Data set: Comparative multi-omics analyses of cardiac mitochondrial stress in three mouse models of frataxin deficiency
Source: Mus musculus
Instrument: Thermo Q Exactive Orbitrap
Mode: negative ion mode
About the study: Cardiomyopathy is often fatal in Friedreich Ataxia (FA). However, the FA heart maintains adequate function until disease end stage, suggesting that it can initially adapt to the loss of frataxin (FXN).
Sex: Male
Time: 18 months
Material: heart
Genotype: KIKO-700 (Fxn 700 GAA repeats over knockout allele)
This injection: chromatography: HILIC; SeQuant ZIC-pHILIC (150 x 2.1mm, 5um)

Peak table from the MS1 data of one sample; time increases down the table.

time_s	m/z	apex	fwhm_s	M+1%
703	267.072	1.0e5	15	-
703	123.902	6.4e4	123	-
703	402.125	4.0e4	10	-
703	259.057	2.8e4	10	-
703	450.067	2.7e4	5	-
703	523.076	2.4e4	10	-
703	428.026	2.2e4	6	-
703	168.005	2.1e4	23	-
703	136.991	2.0e4	63	-
703	363.098	1.8e4	10	-
703	185.118	1.5e4	11	-
704	132.023	1.1e5	15	-
704	231.955	9.0e4	14	-
704	132.071	8.5e4	15	-
704	501.075	6.6e4	16	-
704	642.119	5.6e4	11	-
704	479.093	5.6e4	14	-
704	253.050	5.2e4	11	-
704	661.127	4.0e4	13	-
704	132.021	3.8e4	16	-
704	251.052	3.3e4	16	-
704	131.823	2.4e4	11	-
704	213.017	2.3e4	16	-
704	109.008	1.7e4	14	-
704	119.025	1.6e4	9	-
705	143.071	7.3e4	419	-
705	143.976	7.1e4	14	-
705	115.921	6.4e4	15	-
705	110.985	6.1e4	15	-
705	230.007	3.8e4	14	-
705	128.073	2.3e4	19	-
705	250.145	1.2e4	11	-
706	265.067	4.9e4	11	-
706	218.006	3.0e4	89	-
706	163.051	2.4e4	8	-
706	314.065	2.4e4	16	-
706	110.001	2.3e4	50	-
706	483.078	2.0e4	10	-
706	152.071	1.8e4	10	-
706	96.020	1.7e4	9	-
706	112.048	1.7e4	8	-
706	130.999	1.6e4	10	-
706	100.933	1.5e4	8	-
706	113.989	1.5e4	9	-
706	278.052	1.5e4	9	-
708	436.052	6.1e4	10	-
708	289.026	5.8e4	13	-
708	112.015	5.4e4	360	-
708	303.023	4.0e4	11	-
708	407.008	2.1e4	9	-
708	343.118	2.0e4	10	-
708	180.041	1.8e4	20	-
709	303.014	3.4e4	10	-
709	458.033	3.2e4	10	-
709	274.104	2.7e4	10	-
709	461.096	2.0e4	13	-
710	221.025	1.2e5	95	-
710	154.012	9.5e4	14	-
710	179.014	8.8e4	83	-
710	131.991	8.2e4	13	-
710	464.051	4.9e4	9	-
710	173.045	3.3e4	51	-
710	149.988	2.6e4	20	-
710	480.015	2.1e4	5	-
710	115.023	2.0e4	56	-
710	137.967	1.9e4	22	-
711	188.056	1.2e5	13	-
711	229.998	6.5e4	17	-
711	251.989	6.5e4	15	-
711	331.013	6.1e4	11	-
711	261.072	4.6e4	12	-
711	279.027	3.7e4	16	-
711	324.996	3.4e4	10	-
711	309.019	3.2e4	10	-
711	380.086	2.9e4	8	-
711	162.041	2.4e4	18	-
711	402.068	2.4e4	8	-
711	195.906	2.1e4	8	-
711	169.025	1.9e4	42	-
713	236.015	1.1e5	10	-
713	214.021	5.1e4	14	-
713	230.022	5.0e4	15	-
713	217.008	4.8e4	15	-
713	189.989	3.0e4	18	-
713	181.062	2.5e4	72	-
713	318.018	2.2e4	8	-
713	239.140	1.8e4	46	-
713	183.041	1.4e4	9	-
714	116.928	8.7e4	17	-
714	127.999	7.2e4	42	-
714	270.102	6.4e4	94	-
714	242.052	4.3e4	5	-
714	136.891	3.2e4	24	-
714	278.981	3.2e4	8	-
714	168.066	2.2e4	83	-
714	312.001	1.8e4	8	-
714	172.958	1.3e4	8	-
715	194.906	1.2e5	15	-
715	308.098	6.8e4	10	-
715	223.020	3.3e4	6	-
715	129.092	2.7e4	63	-
715	116.972	2.6e4	46	-
715	428.058	2.1e4	6	-
715	109.008	1.8e4	27	-
715	112.987	1.7e4	14	-
715	97.041	1.6e4	17	-
715	138.039	1.5e4	17	-
717	326.026	1.1e5	6	-
717	200.056	7.2e4	9	-
717	174.992	5.4e4	80	-
717	225.061	5.4e4	18	-
717	137.003	2.0e4	47	-
717	283.029	1.8e4	8	-
717	119.039	1.8e4	36	-
717	256.236	1.8e4	52	-
717	154.993	1.5e4	18	-
718	78.959	1.1e5	6	-
718	71.014	7.1e4	38	-
718	560.080	5.8e4	11	-
718	212.962	5.5e4	6	-
718	357.104	5.4e4	11	-
718	335.012	4.1e4	8	-
718	540.052	3.3e4	14	-
718	208.061	2.0e4	42	-
718	125.044	1.5e4	11	-
719	518.069	1.1e5	14	-
719	554.113	1.0e5	8	-
719	258.038	9.2e4	14	-
719	478.090	7.0e4	11	-
719	351.069	6.3e4	8	-
719	228.965	3.5e4	16	-
719	163.003	3.5e4	83	-
719	386.984	2.7e4	14	-
719	419.063	2.3e4	8	-
719	128.073	1.9e4	37	-
719	143.054	1.5e4	13	-
720	180.059	8.8e4	18	-
720	558.997	4.7e4	10	-
720	328.995	4.6e4	16	-
720	281.045	4.4e4	11	-
720	222.015	3.9e4	31	-
720	260.089	3.3e4	11	-
720	261.001	2.9e4	16	-
720	348.909	2.5e4	15	-
720	430.052	2.5e4	8	-
720	176.028	2.3e4	15	-
720	529.117	2.3e4	9	-
720	371.019	2.0e4	14	-
720	112.055	1.8e4	23	-
720	165.055	1.8e4	25	-
720	128.018	1.6e4	22	-
720	119.025	1.5e4	14	-
722	300.049	1.2e5	20	-
722	268.983	8.0e4	19	-
722	384.976	6.2e4	13	-
722	472.062	4.8e4	11	-
722	170.945	4.6e4	10	-
722	296.021	4.0e4	16	-
722	268.937	3.3e4	13	-
722	150.042	3.2e4	88	-
722	234.002	3.0e4	20	-
722	217.119	2.2e4	6	-
722	195.041	1.8e4	52	-
722	272.930	1.7e4	9	-
723	709.029	1.0e5	10	-
723	538.978	8.9e4	10	-
723	366.966	7.6e4	11	-
723	334.007	5.1e4	16	-
723	390.044	5.1e4	15	-
723	475.062	5.0e4	10	-
723	506.021	4.4e4	14	-
723	468.032	4.0e4	16	-
723	486.043	4.0e4	14	-
723	157.014	3.7e4	18	-
723	459.031	3.6e4	11	-
723	767.033	3.3e4	6	-
723	85.757	3.1e4	10	-
723	326.988	3.1e4	11	-
723	268.974	2.9e4	13	-
723	192.988	2.4e4	9	-
723	179.997	2.2e4	19	-
723	828.066	2.1e4	5	-
723	127.076	1.9e4	33	-
723	903.022	1.8e4	8	-
723	144.045	1.7e4	24	-
723	116.043	1.7e4	13	-
723	272.018	1.6e4	10	-
724	595.021	6.4e4	10	-
724	150.991	4.6e4	101	-
724	143.108	4.3e4	418	-
724	303.048	4.1e4	9	-
724	731.011	3.4e4	11	-
724	121.041	2.9e4	94	-
724	311.015	2.4e4	18	-
724	190.051	2.2e4	26	-
724	881.040	2.0e4	6	-
724	277.013	1.8e4	15	-
724	144.981	1.7e4	22	-
725	271.931	6.9e4	15	-
725	573.039	6.5e4	9	-
